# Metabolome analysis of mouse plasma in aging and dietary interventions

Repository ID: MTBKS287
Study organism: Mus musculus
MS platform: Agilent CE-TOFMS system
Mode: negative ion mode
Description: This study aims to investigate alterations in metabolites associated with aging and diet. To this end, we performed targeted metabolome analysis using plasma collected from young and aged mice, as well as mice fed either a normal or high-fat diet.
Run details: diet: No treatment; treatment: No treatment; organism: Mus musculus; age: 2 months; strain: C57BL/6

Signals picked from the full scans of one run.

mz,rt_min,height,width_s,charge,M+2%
61.424,4.85,1.9e3,5,-,-
60.629,4.86,3.3e3,5,-,-
92.253,4.87,3.9e3,7,-,-
294.983,4.87,2.1e3,11,-,-
119.569,4.89,1.5e4,9,-,-
120.175,4.89,7.5e3,9,-,-
92.215,4.89,4.1e3,7,-,-
60.692,4.92,3.3e3,5,-,-
120.270,4.93,5.4e3,18,-,-
61.091,4.93,3.2e3,12,-,-
118.238,4.93,2.0e3,6,-,-
60.090,4.94,9.8e3,7,-,-
58.680,4.94,4.0e3,3,-,-
58.884,4.95,4.1e3,5,-,-
94.993,4.95,1.6e3,9,-,-
119.531,4.96,1.7e4,17,-,-
59.655,4.96,1.4e4,3,-,-
121.523,4.96,1.9e3,3,-,-
150.050,4.96,1.7e3,5,-,-
60.168,4.97,6.6e3,7,-,-
120.493,4.97,4.1e3,8,-,-
59.798,4.98,9.6e3,5,-,-
58.939,5.00,4.6e3,5,-,-
121.203,5.00,2.4e3,6,-,-
121.831,5.01,1.5e3,3,-,-
59.951,5.02,7.5e3,10,-,-
60.656,5.02,3.3e3,8,-,-
91.036,5.02,2.1e3,17,-,-
61.438,5.02,1.8e3,7,-,-
144.992,5.03,3.3e3,37,-,-
92.454,5.03,2.3e3,7,-,-
121.433,5.03,2.0e3,5,-,-
96.971,5.03,1.5e3,9,-,-
137.045,5.04,2.0e3,24,-,-
118.162,5.04,1.9e3,13,-,-
121.569,5.04,1.6e3,7,-,-
60.186,5.05,6.7e3,24,-,-
92.215,5.05,4.2e3,5,-,-
60.683,5.05,3.1e3,5,-,-
92.382,5.05,2.6e3,4,-,-
